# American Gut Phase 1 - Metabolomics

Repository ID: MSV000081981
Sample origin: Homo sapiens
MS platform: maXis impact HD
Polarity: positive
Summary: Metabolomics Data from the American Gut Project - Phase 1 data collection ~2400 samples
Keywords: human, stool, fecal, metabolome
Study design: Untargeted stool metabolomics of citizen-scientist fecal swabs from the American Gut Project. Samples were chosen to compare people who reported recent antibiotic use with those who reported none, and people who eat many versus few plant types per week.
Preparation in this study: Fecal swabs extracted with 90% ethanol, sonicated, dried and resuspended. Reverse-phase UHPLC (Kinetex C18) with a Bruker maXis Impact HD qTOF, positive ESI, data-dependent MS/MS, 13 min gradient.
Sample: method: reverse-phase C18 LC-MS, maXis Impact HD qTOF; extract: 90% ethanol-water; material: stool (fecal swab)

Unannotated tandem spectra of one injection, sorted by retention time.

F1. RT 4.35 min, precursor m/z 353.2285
81.0684 : 5; 89.0574 : 6; 125.0214 : 9; 157.1025 : 5; 159.1195 : 5; 161.1314 : 5; 199.0656 : 6; 199.1326 : 11; 239.0209 : 5; 245.0383 : 6; 249.1705 : 6; 251.0901 : 10; 280.1216 : 11; 287.1223 : 5; 297.2084 : 9; 351.1478 : 7; 351.2225 : 5; 353.2263 : 100

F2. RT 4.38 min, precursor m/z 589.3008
144.0764 : 8; 167.0963 : 12; 255.1413 : 12; 299.1423 : 13; 315.1570 : 13; 333.1820 : 10; 346.1859 : 29; 347.1932 : 24; 348.2045 : 20; 392.1917 : 13; 393.9789 : 9; 406.2092 : 9; 406.2552 : 9; 426.2284 : 10; 464.2199 : 63; 465.2267 : 46; 466.2226 : 23; 589.3057 : 100

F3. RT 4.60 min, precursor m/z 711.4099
89.0588 : 10; 133.0837 : 6; 163.0578 : 6; 185.1003 : 5; 207.1311 : 5; 221.1304 : 5; 250.9169 : 6; 446.0671 : 6; 468.1566 : 6; 546.6695 : 6; 549.8557 : 7; 565.7065 : 9; 601.3843 : 6; 687.3721 : 6; 707.4666 : 6; 708.4279 : 8; 708.8952 : 6; 711.4169 : 100

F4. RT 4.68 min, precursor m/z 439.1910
90.9983 : 13; 120.0833 : 11; 124.0618 : 9; 133.0915 : 11; 138.1341 : 11; 147.0765 : 10; 152.0587 : 11; 214.1690 : 10; 225.0625 : 10; 237.0913 : 10; 299.2479 : 11; 319.1563 : 19; 379.1695 : 20; 394.1595 : 10; 419.2558 : 10; 437.1732 : 27; 437.2328 : 12; 439.1897 : 100

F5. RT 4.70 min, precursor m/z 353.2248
95.0843 : 9; 137.0534 : 11; 155.0416 : 5; 177.0500 : 8; 181.0784 : 6; 211.1296 : 5; 215.9970 : 7; 221.1148 : 5; 229.0116 : 5; 229.9224 : 6; 268.1468 : 6; 271.0921 : 6; 287.1081 : 6; 325.2079 : 5; 332.8654 : 6; 335.2203 : 10; 351.2268 : 6; 353.2279 : 100

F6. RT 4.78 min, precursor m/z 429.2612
137.0364 : 3; 137.0477 : 3; 139.0504 : 2; 161.1782 : 3; 188.9792 : 3; 236.0131 : 3; 239.0675 : 3; 273.2238 : 2; 315.1922 : 3; 355.2609 : 3; 356.2686 : 3; 367.1889 : 2; 373.2717 : 4; 387.0529 : 3; 411.0949 : 2; 427.2206 : 3; 427.2701 : 3; 429.2600 : 100

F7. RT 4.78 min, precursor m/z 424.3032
119.0843 : 8; 124.0388 : 8; 134.0862 : 9; 136.1089 : 7; 159.1153 : 13; 248.9737 : 8; 261.0204 : 8; 274.9988 : 9; 336.2281 : 8; 353.2496 : 25; 354.2454 : 14; 355.2576 : 9; 365.1810 : 10; 369.2237 : 8; 371.2589 : 100; 372.2606 : 31; 373.2657 : 13; 424.3087 : 62

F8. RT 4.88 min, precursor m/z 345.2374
94.0730 : 5; 95.0775 : 4; 123.0766 : 4; 129.0721 : 4; 133.0804 : 8; 139.1098 : 3; 162.0134 : 4; 183.1717 : 3; 185.0899 : 5; 201.1287 : 4; 240.2290 : 100; 241.2325 : 30; 247.2414 : 4; 273.0864 : 6; 274.1872 : 3; 323.8569 : 3; 343.1234 : 4; 343.2894 : 7

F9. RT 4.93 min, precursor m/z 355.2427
80.0213 : 4; 93.0689 : 7; 105.0709 : 6; 115.0735 : 7; 117.0675 : 4; 123.1029 : 6; 133.0965 : 5; 159.1197 : 5; 171.1172 : 4; 181.1100 : 4; 193.0899 : 4; 229.1853 : 5; 269.2249 : 4; 331.2917 : 8; 337.2159 : 4; 337.2677 : 6; 353.2360 : 9; 355.2435 : 100

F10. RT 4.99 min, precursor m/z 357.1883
83.0218 : 4; 87.9353 : 4; 119.0867 : 3; 135.1150 : 6; 141.0054 : 5; 149.0948 : 4; 175.0805 : 6; 177.0873 : 4; 189.0821 : 4; 211.1389 : 4; 225.1740 : 6; 295.1527 : 6; 301.1400 : 4; 315.0090 : 4; 323.2704 : 5; 355.1390 : 4; 355.2443 : 14; 357.1883 : 100

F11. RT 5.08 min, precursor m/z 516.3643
89.0583 : 5; 133.0844 : 5; 171.1365 : 100; 172.1401 : 11; 177.1098 : 2; 497.3309 : 21; 498.3340 : 5; 514.3589 : 27

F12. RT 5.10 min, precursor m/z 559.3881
89.0582 : 5; 133.0844 : 5; 171.1366 : 100; 172.1399 : 10; 177.1107 : 3; 541.3586 : 28; 542.3591 : 8; 559.3881 : 20

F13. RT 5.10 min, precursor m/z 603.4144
89.0585 : 6; 133.0846 : 6; 171.1365 : 100; 172.1397 : 12; 177.1121 : 2; 585.3852 : 14; 586.3895 : 4; 603.4144 : 14

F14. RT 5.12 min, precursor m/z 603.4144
89.0588 : 5; 133.0847 : 5; 171.1365 : 100; 172.1394 : 10; 177.1086 : 3; 585.3831 : 19; 586.3854 : 6; 603.4157 : 21

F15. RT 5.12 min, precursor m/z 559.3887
89.0575 : 5; 133.0838 : 4; 171.1365 : 100; 172.1393 : 11; 541.3569 : 18; 542.3619 : 7; 559.3884 : 12

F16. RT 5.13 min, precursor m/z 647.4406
89.0592 : 5; 133.0844 : 7; 171.1364 : 100; 172.1398 : 11; 177.1098 : 3; 303.2153 : 2; 629.4099 : 22; 630.4125 : 6; 647.4405 : 33

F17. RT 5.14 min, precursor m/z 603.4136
89.0578 : 5; 133.0845 : 6; 171.1365 : 100; 172.1414 : 11; 177.1108 : 4; 221.1345 : 2; 585.3820 : 15; 586.3900 : 6; 603.4156 : 20

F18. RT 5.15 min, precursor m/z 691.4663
89.0580 : 8; 127.1108 : 2; 133.0848 : 8; 171.1368 : 100; 172.1392 : 10; 355.2602 : 4; 356.2622 : 2; 373.2756 : 4; 391.2846 : 4; 392.2832 : 2; 673.4368 : 12; 674.4410 : 5; 691.4679 : 27

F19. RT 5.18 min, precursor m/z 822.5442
89.0589 : 9; 133.0858 : 13; 171.1359 : 100; 172.1415 : 6; 215.1672 : 4; 303.2183 : 2; 463.1401 : 2; 805.5157 : 6; 822.5416 : 60

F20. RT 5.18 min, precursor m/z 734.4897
75.9282 : 2; 89.0577 : 7; 133.0842 : 17; 159.0988 : 4; 171.1370 : 100; 172.1417 : 13; 177.1082 : 7; 207.1132 : 2; 215.1694 : 3; 221.1337 : 3; 309.2810 : 3; 343.1259 : 7; 440.2169 : 2; 691.3360 : 2; 717.4619 : 7; 731.4350 : 2; 731.4666 : 2; 734.4886 : 58

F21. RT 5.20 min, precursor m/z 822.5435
89.0579 : 9; 133.0825 : 9; 135.1025 : 3; 171.1366 : 100; 172.1424 : 4; 177.1097 : 6; 186.0916 : 4; 215.1598 : 5; 381.2028 : 3; 411.2146 : 4; 429.2372 : 13; 431.2492 : 5; 432.2467 : 3; 447.2429 : 4; 451.1034 : 3; 805.5201 : 6; 820.5064 : 4; 822.5453 : 62

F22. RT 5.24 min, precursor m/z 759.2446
155.0874 : 8; 177.0565 : 19; 177.0897 : 9; 199.0815 : 9; 225.1572 : 8; 285.1104 : 19; 319.2396 : 8; 323.2586 : 8; 361.2939 : 8; 369.1363 : 16; 373.2539 : 9; 391.1116 : 100; 409.1253 : 9; 565.3955 : 9; 595.0847 : 8; 757.3557 : 17; 757.3953 : 11; 757.4781 : 10

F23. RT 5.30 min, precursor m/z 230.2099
86.0566 : 7; 137.9626 : 11; 148.0819 : 10; 188.0148 : 8; 197.1605 : 12; 202.2128 : 34; 209.1496 : 7; 211.0892 : 10; 212.1870 : 7; 213.1776 : 10; 214.0961 : 6; 215.0578 : 9; 217.8960 : 7; 230.2087 : 100

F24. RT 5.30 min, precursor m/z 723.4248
80.0540 : 6; 133.0836 : 5; 176.1518 : 5; 177.1114 : 5; 256.1553 : 5; 275.0846 : 6; 311.2117 : 5; 362.2751 : 7; 411.2496 : 100; 412.2518 : 24; 437.1962 : 14; 482.2902 : 5; 601.3528 : 5; 633.3547 : 5; 701.2406 : 9; 704.3205 : 6; 721.3182 : 8; 721.4259 : 15

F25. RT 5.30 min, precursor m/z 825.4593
144.0754 : 11; 159.1157 : 12; 161.1146 : 10; 313.0799 : 9; 338.2122 : 8; 409.2206 : 17; 410.2205 : 10; 437.1925 : 100; 438.2005 : 41; 445.2127 : 10; 461.1115 : 9; 469.1544 : 8; 645.3090 : 10; 676.4348 : 13; 777.5510 : 8; 777.8624 : 11; 822.5013 : 10; 823.9590 : 9

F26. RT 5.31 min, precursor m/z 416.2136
107.0894 : 2; 119.0841 : 100; 120.0871 : 16; 133.0630 : 6; 135.0799 : 18; 136.0833 : 2; 147.0621 : 2; 161.0991 : 2; 221.1521 : 2; 281.1573 : 2; 416.2135 : 5

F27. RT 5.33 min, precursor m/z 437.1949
95.0854 : 18; 98.9814 : 8; 128.0961 : 11; 173.0130 : 9; 191.1796 : 8; 205.1997 : 8; 222.0988 : 8; 229.0968 : 8; 346.2657 : 9; 354.1489 : 9; 357.1586 : 13; 387.1496 : 8; 391.1402 : 18; 407.1118 : 9; 409.1454 : 8; 435.1280 : 16; 435.2089 : 8; 437.1903 : 100

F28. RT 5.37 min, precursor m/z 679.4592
81.0659 : 4; 125.0962 : 3; 133.0895 : 3; 133.1032 : 3; 135.0797 : 4; 149.1302 : 3; 181.0048 : 4; 228.8030 : 4; 244.2149 : 3; 323.2558 : 5; 353.2713 : 3; 388.1487 : 4; 402.1600 : 4; 518.2698 : 4; 519.0477 : 4; 658.0826 : 4; 677.4495 : 5; 679.4594 : 100

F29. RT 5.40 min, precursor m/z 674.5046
93.0721 : 24; 117.0885 : 37; 175.1314 : 40; 191.1393 : 29; 211.9218 : 24; 233.1759 : 37; 261.1533 : 27; 270.1686 : 22; 288.1364 : 22; 319.1323 : 29; 343.1285 : 37; 349.1892 : 35; 357.1406 : 29; 359.1492 : 72; 396.0121 : 24; 417.0976 : 34; 536.5406 : 39; 674.5146 : 100

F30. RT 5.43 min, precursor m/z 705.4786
102.0661 : 4; 134.0942 : 5; 135.1139 : 7; 148.9037 : 6; 160.1192 : 4; 169.0986 : 4; 175.1425 : 5; 185.1457 : 11; 243.2037 : 5; 315.2008 : 5; 357.2781 : 100; 358.2771 : 13; 375.2804 : 5; 376.2997 : 4; 397.3461 : 5; 703.3758 : 9; 703.4415 : 5; 703.5942 : 5
